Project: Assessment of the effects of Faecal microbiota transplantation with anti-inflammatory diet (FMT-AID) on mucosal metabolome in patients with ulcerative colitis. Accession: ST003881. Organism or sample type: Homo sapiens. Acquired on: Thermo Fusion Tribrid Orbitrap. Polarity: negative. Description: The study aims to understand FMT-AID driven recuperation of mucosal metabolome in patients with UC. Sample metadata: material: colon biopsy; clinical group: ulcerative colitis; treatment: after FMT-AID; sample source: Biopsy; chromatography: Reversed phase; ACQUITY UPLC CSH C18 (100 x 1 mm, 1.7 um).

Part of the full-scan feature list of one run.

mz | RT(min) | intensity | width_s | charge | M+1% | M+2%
329.2604 | 10.86 | 1.6e4 | 11 | - | - | -
311.1071 | 10.86 | 9.8e3 | 20 | - | - | -
535.3083 | 10.86 | 8.4e3 | 7 | - | - | -
529.2809 | 10.88 | 9.5e4 | 7 | - | - | -
711.4232 | 10.88 | 6.0e4 | 11 | 1 | 44 | -
333.2205 | 10.88 | 4.8e4 | 11 | - | - | -
489.2861 | 10.88 | 3.8e4 | 20 | - | - | -
393.2779 | 10.91 | 8.1e4 | 14 | 1 | 24 | -
532.3410 | 10.91 | 3.1e4 | 16 | - | - | -
367.2466 | 10.91 | 1.9e4 | 9 | - | - | -
600.2039 | 10.91 | 1.7e4 | 14 | - | - | -
500.2564 | 10.91 | 1.6e4 | 18 | - | - | -
185.1183 | 10.91 | 1.1e4 | 77 | - | - | -
403.3066 | 10.94 | 7.3e4 | 14 | 1 | 20 | -
668.4567 | 10.94 | 6.4e4 | 30 | 1 | 44 | -
477.3433 | 10.94 | 5.1e4 | 14 | 1 | 23 | -
599.5007 | 10.94 | 4.0e4 | 30 | 1 | 44 | -
727.4186 | 10.94 | 3.7e4 | 9 | - | - | -
544.2664 | 10.94 | 3.5e4 | 11 | - | - | -
584.5156 | 10.94 | 2.1e4 | 27 | - | - | -
299.1602 | 10.94 | 1.8e4 | 119 | - | - | -
309.1705 | 10.94 | 1.1e4 | 25 | - | - | -
575.4816 | 10.94 | 9.9e3 | 12 | - | - | -
404.3172 | 10.97 | 4.8e4 | 32 | 1 | 35 | -
552.3308 | 10.97 | 3.7e4 | 9 | - | - | -
573.4851 | 10.97 | 3.4e4 | 27 | - | - | -
383.1897 | 10.97 | 2.4e4 | 14 | - | - | -
464.2790 | 11.00 | 6.9e4 | 9 | - | - | -
534.3184 | 11.00 | 1.4e4 | 7 | - | - | -
173.9261 | 11.00 | 1.3e4 | 7 | - | - | -
780.5676 | 11.00 | 1.1e4 | 16 | - | - | -
412.9667 | 11.00 | 1.1e4 | 20 | - | - | -
828.5771 | 11.03 | 6.9e4 | 16 | 1 | 49 | -
788.5456 | 11.03 | 4.3e4 | 103 | - | - | -
614.3465 | 11.03 | 4.2e4 | 7 | - | - | -
852.5769 | 11.03 | 2.4e4 | 21 | - | - | -
434.2682 | 11.03 | 2.2e4 | 7 | - | - | -
285.1263 | 11.03 | 1.7e4 | 110 | - | - | -
470.1976 | 11.03 | 1.7e4 | 9 | - | - | -
325.1753 | 11.03 | 1.1e4 | 59 | - | - | -
593.4790 | 11.03 | 1.1e4 | 21 | - | - | -
405.2412 | 11.03 | 9.6e3 | 52 | - | - | -
283.2644 | 11.06 | 4.4e4 | 23 | 1 | 21 | -
602.4542 | 11.06 | 2.1e4 | 27 | 1 | 48 | -
471.2428 | 11.06 | 8.8e3 | 9 | - | - | -
445.2726 | 11.06 | 7.7e3 | 11 | - | - | -
608.3184 | 11.09 | 9.3e4 | 9 | - | - | -
530.3021 | 11.09 | 4.6e4 | 7 | - | - | -
257.2124 | 11.09 | 4.2e4 | 11 | - | - | -
581.2553 | 11.09 | 3.7e4 | 12 | - | - | -
512.2993 | 11.09 | 3.7e4 | 12 | - | - | -
584.5280 | 11.09 | 3.1e4 | 21 | 1 | 41 | -
395.2630 | 11.09 | 1.6e4 | 82 | - | - | -
424.2554 | 11.09 | 1.2e4 | 50 | - | - | -
499.3085 | 11.09 | 1.1e4 | 12 | - | - | -
130.9607 | 11.09 | 8.9e3 | 20 | - | - | -
339.1878 | 11.09 | 8.8e3 | 30 | - | - | -
590.3466 | 11.12 | 4.9e4 | 11 | 1 | 31 | -
646.4272 | 11.12 | 2.4e4 | 9 | - | - | -
422.2679 | 11.12 | 2.1e4 | 7 | - | - | -
321.2203 | 11.12 | 1.5e4 | 93 | - | - | -
130.9282 | 11.12 | 1.5e4 | 16 | - | - | -
453.2625 | 11.12 | 1.3e4 | 78 | - | - | -
349.2516 | 11.12 | 1.0e4 | 57 | - | - | -
468.1823 | 11.15 | 6.2e4 | 12 | 1 | 23 | -
378.2861 | 11.15 | 4.7e4 | 78 | - | - | -
520.2661 | 11.15 | 4.2e4 | 12 | - | - | -
134.8945 | 11.15 | 3.4e4 | 60 | - | - | -
313.2750 | 11.15 | 1.8e4 | 9 | - | - | -
133.0141 | 11.15 | 1.3e4 | 43 | - | - | -
232.9319 | 11.15 | 1.2e4 | 114 | - | - | -
426.1718 | 11.15 | 1.1e4 | 11 | - | - | -
180.0302 | 11.15 | 9.0e3 | 23 | - | - | -
275.1689 | 11.18 | 9.3e4 | 126 | 1 | 17 | -
507.2729 | 11.18 | 6.9e4 | 110 | - | - | -
513.3222 | 11.18 | 6.1e4 | 9 | - | - | -
428.3172 | 11.18 | 4.8e4 | 16 | 1 | 34 | -
408.2543 | 11.18 | 3.1e4 | 41 | 1 | 31 | -
653.4063 | 11.18 | 3.1e4 | 7 | - | - | -
355.2643 | 11.18 | 2.7e4 | 11 | - | - | -
429.1796 | 11.18 | 2.5e4 | 18 | - | - | -
421.2723 | 11.18 | 1.9e4 | 105 | - | - | -
421.2960 | 11.18 | 1.8e4 | 7 | - | - | -
100.9349 | 11.18 | 1.6e4 | 18 | - | - | -
404.2654 | 11.18 | 1.3e4 | 84 | - | - | -
325.2750 | 11.18 | 1.2e4 | 14 | - | - | -
477.2984 | 11.18 | 9.9e3 | 36 | - | - | -
263.1655 | 11.18 | 9.9e3 | 12 | - | - | -
313.1646 | 11.21 | 1.0e5 | 126 | - | - | -
748.5300 | 11.21 | 9.7e4 | 34 | 1 | 50 | -
293.1795 | 11.21 | 9.2e4 | 126 | 1 | 20 | -
701.4275 | 11.21 | 8.7e4 | 9 | - | - | -
655.4221 | 11.21 | 8.3e4 | 9 | - | - | -
518.3617 | 11.21 | 8.3e4 | 16 | 1 | 27 | -
449.2676 | 11.21 | 7.7e4 | 101 | 1 | 23 | -
509.2886 | 11.21 | 6.4e4 | 114 | - | - | -
451.2832 | 11.21 | 6.2e4 | 101 | - | - | -
700.5293 | 11.21 | 5.7e4 | 28 | 1 | 41 | -
299.1490 | 11.21 | 5.6e4 | 121 | - | - | -
423.2519 | 11.21 | 4.2e4 | 101 | - | - | -
716.5241 | 11.21 | 4.1e4 | 34 | 1 | 41 | -
435.2881 | 11.21 | 4.0e4 | 96 | 1 | 23 | -
166.9985 | 11.21 | 3.4e4 | 112 | - | - | -
367.2313 | 11.21 | 3.0e4 | 82 | - | - | -
363.2671 | 11.21 | 2.8e4 | 96 | - | - | -
421.2269 | 11.21 | 2.5e4 | 109 | - | - | -
774.5459 | 11.21 | 2.5e4 | 32 | 1 | 51 | -
414.2651 | 11.21 | 2.4e4 | 34 | - | - | -
447.2518 | 11.21 | 2.3e4 | 100 | - | - | -
303.2003 | 11.21 | 2.2e4 | 110 | - | - | -
580.3989 | 11.21 | 2.2e4 | 14 | - | - | -
433.2724 | 11.21 | 1.9e4 | 101 | - | - | -
766.5404 | 11.21 | 1.9e4 | 101 | - | - | -
411.2068 | 11.21 | 1.8e4 | 12 | - | - | -
776.5614 | 11.21 | 1.7e4 | 28 | - | - | -
321.2435 | 11.21 | 1.6e4 | 7 | - | - | -
130.9287 | 11.21 | 1.6e4 | 20 | - | - | -
405.2777 | 11.21 | 1.5e4 | 100 | - | - | -
130.9469 | 11.21 | 1.5e4 | 18 | - | - | -
440.2232 | 11.21 | 1.4e4 | 12 | - | - | -
100.9221 | 11.21 | 1.2e4 | 25 | - | - | -
321.2111 | 11.21 | 1.1e4 | 53 | - | - | -
701.5132 | 11.21 | 1.1e4 | 36 | - | - | -
115.9066 | 11.21 | 1.1e4 | 20 | - | - | -
379.1796 | 11.21 | 1.1e4 | 9 | - | - | -
745.5589 | 11.21 | 1.0e4 | 18 | - | - | -
465.2978 | 11.21 | 9.0e3 | 23 | - | - | -
792.5558 | 11.21 | 8.9e3 | 12 | - | - | -
135.0301 | 11.21 | 8.9e3 | 20 | - | - | -
375.2307 | 11.24 | 5.6e4 | 107 | - | - | -
494.3619 | 11.24 | 4.7e4 | 20 | 1 | 25 | -
726.5453 | 11.24 | 3.8e4 | 23 | 1 | 36 | -
381.2471 | 11.24 | 2.9e4 | 87 | - | - | -
457.2268 | 11.24 | 2.5e4 | 12 | - | - | -
339.1735 | 11.24 | 2.1e4 | 105 | - | - | -
742.5406 | 11.24 | 1.6e4 | 82 | - | - | -
773.5341 | 11.24 | 1.3e4 | 52 | - | - | -
772.5289 | 11.24 | 1.3e4 | 30 | - | - | -
431.1747 | 11.24 | 1.2e4 | 11 | - | - | -
557.4578 | 11.24 | 1.1e4 | 7 | - | - | -
109.0293 | 11.24 | 8.6e3 | 18 | - | - | -
634.3341 | 11.27 | 2.9e4 | 9 | - | - | -
467.3146 | 11.27 | 1.0e4 | 30 | - | - | -
731.4050 | 11.30 | 7.3e4 | 9 | 1 | 49 | 37
77.2697 | 11.30 | 4.5e4 | 9 | - | - | -
741.4338 | 11.30 | 3.6e4 | 9 | - | - | -
437.3272 | 11.30 | 2.6e4 | 7 | - | - | -
342.2650 | 11.30 | 1.5e4 | 7 | - | - | -
758.4241 | 11.30 | 1.4e4 | 7 | - | - | -
194.0458 | 11.30 | 9.5e3 | 18 | - | - | -
333.2447 | 11.30 | 8.5e3 | 27 | - | - | -
546.2817 | 11.33 | 8.9e4 | 11 | 1 | 24 | -
771.5196 | 11.33 | 1.2e4 | 62 | - | - | -
431.1896 | 11.36 | 7.1e4 | 14 | 1 | 21 | -
361.2153 | 11.36 | 4.6e4 | 9 | - | - | -
578.2195 | 11.36 | 2.2e4 | 9 | - | - | -
91.0060 | 11.36 | 2.2e4 | 23 | - | - | -
478.4102 | 11.36 | 1.5e4 | 7 | - | - | -
363.2122 | 11.36 | 1.4e4 | 9 | - | - | -
337.2059 | 11.36 | 1.4e4 | 114 | - | - | -
616.3623 | 11.39 | 3.7e4 | 9 | - | - | -
420.2603 | 11.39 | 3.2e4 | 93 | - | - | -
534.3568 | 11.39 | 2.2e4 | 16 | - | - | -
311.1581 | 11.39 | 1.4e4 | 11 | - | - | -
376.2342 | 11.39 | 1.3e4 | 82 | - | - | -
747.5664 | 11.42 | 1.0e5 | 46 | 1 | 44 | -
524.3359 | 11.42 | 8.0e4 | 11 | 1 | 27 | -
403.2620 | 11.42 | 5.7e4 | 100 | - | - | -
481.2996 | 11.42 | 5.4e4 | 94 | 1 | 27 | -
474.2861 | 11.42 | 3.7e4 | 80 | - | - | -
344.2807 | 11.42 | 3.6e4 | 7 | - | - | -
518.1979 | 11.42 | 2.4e4 | 12 | - | - | -
434.3043 | 11.42 | 2.4e4 | 9 | - | - | -
461.2222 | 11.42 | 2.4e4 | 16 | - | - | -
299.1422 | 11.42 | 1.1e4 | 46 | - | - | -
389.2464 | 11.42 | 9.6e3 | 16 | - | - | -
184.9159 | 11.42 | 7.7e3 | 9 | - | - | -
209.0948 | 11.45 | 8.1e4 | 78 | - | - | -
401.2464 | 11.45 | 4.9e4 | 98 | 1 | 30 | -
459.2150 | 11.45 | 9.4e3 | 18 | - | - | -
554.3464 | 11.48 | 1.0e5 | 11 | 1 | 29 | -
504.2711 | 11.48 | 7.0e4 | 11 | - | - | -
377.2465 | 11.48 | 2.1e4 | 103 | - | - | -
327.2906 | 11.48 | 1.8e4 | 11 | - | - | -
486.2988 | 11.48 | 1.8e4 | 9 | - | - | -
479.1949 | 11.48 | 1.6e4 | 16 | - | - | -
297.1628 | 11.48 | 1.2e4 | 41 | - | - | -
468.3096 | 11.51 | 6.8e4 | 12 | 1 | 30 | -
596.3938 | 11.51 | 3.7e4 | 18 | 1 | 33 | -
409.2725 | 11.51 | 3.1e4 | 11 | - | - | -
400.3433 | 11.51 | 2.5e4 | 9 | - | - | -
265.1571 | 11.51 | 2.4e4 | 46 | - | - | -
309.1533 | 11.51 | 2.3e4 | 123 | - | - | -
536.2086 | 11.51 | 2.0e4 | 7 | - | - | -
342.1829 | 11.51 | 1.5e4 | 117 | - | - | -
159.1026 | 11.51 | 9.0e3 | 20 | - | - | -
792.5556 | 11.51 | 9.0e3 | 7 | - | - | -
526.3056 | 11.51 | 8.8e3 | 30 | - | - | -
311.1069 | 11.51 | 8.0e3 | 20 | - | - | -
516.3461 | 11.54 | 6.1e4 | 20 | 1 | 33 | -
800.5455 | 11.54 | 1.2e4 | 25 | - | - | -
566.2413 | 11.54 | 1.0e4 | 7 | - | - | -
854.5928 | 11.57 | 4.3e4 | 30 | - | - | -
173.5391 | 11.57 | 4.2e4 | 21 | - | - | -
437.2677 | 11.57 | 4.2e4 | 117 | - | - | -
832.6089 | 11.57 | 2.6e4 | 30 | - | - | -
439.2834 | 11.57 | 2.4e4 | 9 | - | - | -
789.5489 | 11.57 | 2.3e4 | 62 | - | - | -
850.5613 | 11.57 | 2.0e4 | 27 | - | - | -
764.5453 | 11.57 | 2.0e4 | 20 | - | - | -
749.5822 | 11.57 | 1.8e4 | 32 | 1 | 53 | -
698.5136 | 11.57 | 1.6e4 | 39 | - | - | -
416.2291 | 11.57 | 1.5e4 | 114 | - | - | -
277.2174 | 11.57 | 1.4e4 | 7 | - | - | -
856.6078 | 11.57 | 1.4e4 | 21 | - | - | -
790.5975 | 11.57 | 1.3e4 | 20 | - | - | -
810.5662 | 11.57 | 1.2e4 | 30 | - | - | -
379.2688 | 11.57 | 1.2e4 | 66 | - | - | -
508.3410 | 11.60 | 7.7e4 | 20 | 1 | 26 | -
91.0131 | 11.60 | 3.3e4 | 28 | - | - | -
496.2678 | 11.60 | 2.2e4 | 46 | - | - | -
269.1314 | 11.60 | 1.6e4 | 85 | - | - | -
251.0926 | 11.60 | 1.4e4 | 103 | - | - | -
555.2731 | 11.60 | 1.3e4 | 100 | - | - | -
145.0869 | 11.60 | 1.2e4 | 52 | - | - | -
84.9905 | 11.60 | 1.2e4 | 160 | - | - | -
239.1290 | 11.60 | 1.1e4 | 27 | - | - | -
100.9448 | 11.60 | 9.9e3 | 36 | - | - | -
452.2868 | 11.60 | 9.7e3 | 28 | - | - | -
804.5772 | 11.63 | 1.0e5 | 32 | 1 | 47 | 11
802.5612 | 11.63 | 8.5e4 | 50 | 1 | 50 | -
522.2839 | 11.63 | 8.5e4 | 46 | 1 | 25 | -
411.2737 | 11.63 | 4.9e4 | 28 | - | - | -
409.2362 | 11.63 | 2.3e4 | 123 | - | - | -
129.9362 | 11.63 | 2.3e4 | 14 | - | - | -
314.1679 | 11.63 | 2.2e4 | 123 | - | - | -
530.3255 | 11.63 | 1.7e4 | 18 | - | - | -
312.9729 | 11.63 | 1.4e4 | 59 | - | - | -
168.0302 | 11.63 | 1.2e4 | 112 | - | - | -
601.3264 | 11.63 | 1.0e4 | 16 | - | - | -
138.0195 | 11.63 | 1.0e4 | 41 | - | - | -
412.9667 | 11.63 | 9.7e3 | 12 | - | - | -
853.5810 | 11.63 | 9.6e3 | 16 | - | - | -
786.5297 | 11.63 | 9.6e3 | 28 | - | - | -
210.0982 | 11.63 | 8.6e3 | 27 | - | - | -
568.3623 | 11.66 | 9.7e4 | 11 | 1 | 30 | -
619.2893 | 11.66 | 7.7e4 | 43 | 1 | 33 | -
826.5614 | 11.66 | 7.4e4 | 44 | 1 | 49 | -
830.5929 | 11.66 | 6.9e4 | 30 | 1 | 47 | -
597.3050 | 11.66 | 6.9e4 | 41 | 1 | 36 | -
668.4567 | 11.66 | 5.9e4 | 20 | 1 | 45 | -
525.3030 | 11.66 | 5.3e4 | 57 | - | - | -
776.5441 | 11.66 | 5.3e4 | 27 | 1 | 50 | -
418.2447 | 11.66 | 5.1e4 | 112 | - | - | -
443.2477 | 11.66 | 4.1e4 | 9 | - | - | -
599.5008 | 11.66 | 4.0e4 | 25 | 1 | 34 | -
173.9261 | 11.66 | 4.0e4 | 9 | - | - | -
370.2965 | 11.66 | 2.4e4 | 7 | - | - | -
508.2765 | 11.66 | 2.1e4 | 105 | - | - | -
855.5963 | 11.66 | 2.1e4 | 28 | - | - | -
580.4950 | 11.66 | 1.8e4 | 23 | - | - | -
187.9418 | 11.66 | 1.8e4 | 44 | - | - | -
610.5419 | 11.66 | 1.8e4 | 23 | - | - | -
510.2925 | 11.66 | 1.7e4 | 114 | - | - | -
155.0016 | 11.66 | 1.6e4 | 121 | - | - | -
580.3624 | 11.66 | 1.4e4 | 9 | - | - | -
626.5373 | 11.66 | 1.2e4 | 7 | - | - | -
885.5508 | 11.66 | 1.2e4 | 60 | - | - | -
307.1589 | 11.66 | 1.0e4 | 34 | - | - | -
571.2891 | 11.69 | 9.6e4 | 43 | 1 | 26 | -
341.1793 | 11.69 | 8.1e4 | 121 | - | - | -
530.2868 | 11.69 | 3.9e4 | 12 | - | - | -
355.1950 | 11.69 | 3.0e4 | 53 | - | - | -
595.2894 | 11.69 | 2.4e4 | 44 | - | - | -
531.2730 | 11.69 | 2.2e4 | 64 | - | - | -
606.4143 | 11.69 | 1.9e4 | 9 | - | - | -
392.2081 | 11.69 | 1.8e4 | 52 | - | - | -
325.1957 | 11.69 | 1.5e4 | 25 | - | - | -
621.3062 | 11.69 | 1.5e4 | 46 | - | - | -
833.6121 | 11.69 | 1.4e4 | 28 | - | - | -
181.0506 | 11.69 | 1.4e4 | 25 | - | - | -
162.9823 | 11.69 | 1.3e4 | 249 | - | - | -
182.0458 | 11.69 | 1.3e4 | 107 | - | - | -
768.5559 | 11.69 | 9.9e3 | 20 | - | - | -
520.2682 | 11.69 | 9.7e3 | 36 | - | - | -
180.0302 | 11.69 | 9.5e3 | 21 | - | - | -
298.2470 | 11.69 | 8.0e3 | 11 | - | - | -
572.4818 | 11.71 | 8.9e4 | 32 | 1 | 35 | 29
408.2159 | 11.71 | 2.7e4 | 71 | - | - | -
494.3255 | 11.71 | 1.9e4 | 12 | - | - | -
724.5201 | 11.71 | 1.7e4 | 50 | - | - | -
467.2779 | 11.71 | 1.4e4 | 9 | - | - | -
390.2651 | 11.74 | 3.1e4 | 37 | - | - | -
492.3097 | 11.74 | 2.7e4 | 11 | - | - | -
397.2268 | 11.74 | 1.4e4 | 137 | - | - | -
398.2701 | 11.74 | 1.0e4 | 18 | - | - | -
429.1951 | 11.77 | 8.6e4 | 16 | - | - | -
412.1925 | 11.77 | 4.8e4 | 11 | - | - | -
307.2645 | 11.77 | 3.7e4 | 12 | - | - | -
353.2007 | 11.77 | 2.8e4 | 123 | - | - | -
471.2424 | 11.77 | 1.4e4 | 43 | - | - | -
719.2737 | 11.77 | 1.2e4 | 11 | - | - | -
416.2808 | 11.77 | 1.2e4 | 21 | - | - | -
548.2975 | 11.77 | 1.0e4 | 9 | - | - | -
438.2711 | 11.77 | 9.6e3 | 12 | - | - | -
299.1421 | 11.77 | 8.7e3 | 12 | - | - | -
309.1748 | 11.80 | 4.8e4 | 126 | - | - | -
552.3675 | 11.80 | 3.5e4 | 18 | 1 | 31 | -
339.1638 | 11.80 | 3.0e4 | 119 | - | - | -
249.1531 | 11.80 | 2.1e4 | 53 | - | - | -
353.1794 | 11.80 | 2.0e4 | 119 | - | - | -
291.1641 | 11.80 | 1.9e4 | 128 | - | - | -
441.1267 | 11.80 | 1.4e4 | 27 | - | - | -
174.9302 | 11.80 | 1.1e4 | 60 | - | - | -
596.2930 | 11.80 | 8.0e3 | 27 | - | - | -
450.2992 | 11.83 | 7.1e4 | 16 | 1 | 25 | -
622.4094 | 11.83 | 5.6e4 | 18 | 1 | 30 | -
325.1482 | 11.83 | 2.0e4 | 153 | - | - | -
544.2683 | 11.83 | 1.1e4 | 30 | - | - | -
427.1111 | 11.83 | 8.6e3 | 12 | - | - | -
574.4229 | 11.86 | 5.2e4 | 16 | 1 | 32 | -
302.6336 | 11.86 | 3.0e4 | 23 | - | - | -
100.9354 | 11.86 | 2.2e4 | 12 | - | - | -
430.1984 | 11.86 | 2.1e4 | 12 | - | - | -
100.9448 | 11.86 | 1.8e4 | 39 | - | - | -
174.9604 | 11.86 | 1.6e4 | 30 | - | - | -
156.9964 | 11.86 | 1.4e4 | 48 | - | - | -
174.9819 | 11.86 | 1.2e4 | 48 | - | - | -
455.1423 | 11.86 | 1.2e4 | 21 | - | - | -
117.9362 | 11.86 | 1.1e4 | 30 | - | - | -
311.1795 | 11.86 | 1.1e4 | 9 | - | - | -
281.1430 | 11.86 | 1.0e4 | 11 | - | - | -
259.0283 | 11.89 | 9.4e4 | 27 | - | - | -
322.8869 | 11.89 | 6.3e4 | 30 | - | - | -
148.9187 | 11.89 | 4.5e4 | 41 | - | - | -
102.9333 | 11.89 | 3.9e4 | 39 | - | - | -
407.1881 | 11.89 | 2.8e4 | 28 | - | - | -
160.9768 | 11.89 | 2.7e4 | 55 | - | - | -
506.3253 | 11.89 | 2.0e4 | 18 | - | - | -
288.9366 | 11.89 | 1.6e4 | 34 | - | - | -
498.2897 | 11.89 | 1.5e4 | 30 | - | - | -
393.2407 | 11.89 | 1.5e4 | 21 | - | - | -
333.1356 | 11.89 | 1.3e4 | 16 | - | - | -
130.9613 | 11.89 | 1.3e4 | 30 | - | - | -
399.2214 | 11.89 | 1.1e4 | 44 | - | - | -
474.1924 | 11.89 | 1.1e4 | 18 | - | - | -
514.2849 | 11.92 | 9.8e4 | 34 | 1 | 30 | -
194.9243 | 11.92 | 8.4e4 | 41 | - | - | -
102.9318 | 11.92 | 8.1e4 | 45 | - | - | -
393.1719 | 11.92 | 4.9e4 | 30 | 1 | 21 | -
379.1562 | 11.92 | 4.8e4 | 32 | 1 | 24 | -
390.8744 | 11.92 | 3.9e4 | 28 | - | - | -
226.9661 | 11.92 | 2.8e4 | 43 | - | - | -
324.8825 | 11.92 | 2.3e4 | 32 | - | - | -
174.9524 | 11.92 | 1.7e4 | 20 | - | - | -
104.9288 | 11.92 | 1.6e4 | 37 | - | - | -
434.8720 | 11.92 | 1.5e4 | 32 | - | - | -
246.9366 | 11.92 | 1.4e4 | 44 | - | - | -
502.8597 | 11.92 | 1.3e4 | 34 | - | - | -
243.0334 | 11.92 | 1.2e4 | 32 | - | - | -
244.9479 | 11.92 | 1.1e4 | 36 | - | - | -
601.3266 | 11.92 | 9.6e3 | 9 | - | - | -
117.9189 | 11.95 | 7.6e4 | 46 | - | - | -
133.9234 | 11.95 | 6.2e4 | 43 | - | - | -
328.9038 | 11.95 | 4.5e4 | 30 | - | - | -
194.9058 | 11.95 | 3.2e4 | 9 | - | - | -
144.9039 | 11.95 | 3.1e4 | 12 | - | - | -
243.9470 | 11.95 | 2.9e4 | 37 | - | - | -
262.9119 | 11.95 | 2.7e4 | 36 | - | - | -
419.2399 | 11.95 | 2.6e4 | 18 | - | - | -
100.9259 | 11.95 | 2.3e4 | 39 | - | - | -
148.9389 | 11.95 | 2.3e4 | 41 | - | - | -
172.9579 | 11.95 | 1.8e4 | 32 | - | - | -
218.9635 | 11.95 | 1.7e4 | 21 | - | - | -
352.0762 | 11.95 | 1.6e4 | 28 | - | - | -
660.3690 | 11.95 | 1.5e4 | 12 | - | - | -
208.9215 | 11.95 | 1.0e4 | 7 | - | - | -
319.2279 | 11.95 | 1.0e4 | 21 | - | - | -
114.9491 | 11.95 | 8.8e3 | 21 | - | - | -
460.8574 | 11.95 | 8.7e3 | 16 | - | - | -
154.9327 | 11.98 | 8.9e4 | 12 | - | - | -
260.9164 | 11.98 | 6.4e4 | 34 | - | - | -
266.9102 | 11.98 | 6.3e4 | 12 | - | - | -
200.9195 | 11.98 | 5.8e4 | 12 | - | - | -
188.8938 | 11.98 | 5.1e4 | 12 | - | - | -
156.9296 | 11.98 | 4.8e4 | 12 | - | - | -
190.8908 | 11.98 | 4.5e4 | 12 | - | - | -
202.9184 | 11.98 | 4.0e4 | 14 | - | - | -
110.9428 | 11.98 | 3.5e4 | 12 | - | - | -
158.9284 | 11.98 | 3.5e4 | 12 | - | - | -
268.9071 | 11.98 | 3.3e4 | 12 | - | - | -
328.8808 | 11.98 | 3.1e4 | 14 | - | - | -
146.9008 | 11.98 | 2.9e4 | 12 | - | - | -
365.1405 | 11.98 | 2.7e4 | 36 | - | - | -
112.9398 | 11.98 | 2.6e4 | 9 | - | - | -
334.8977 | 11.98 | 2.4e4 | 14 | - | - | -
270.9059 | 11.98 | 2.3e4 | 12 | - | - | -
458.8618 | 11.98 | 2.3e4 | 27 | - | - | -
100.9354 | 11.98 | 2.1e4 | 27 | - | - | -
402.8851 | 11.98 | 2.1e4 | 12 | - | - | -
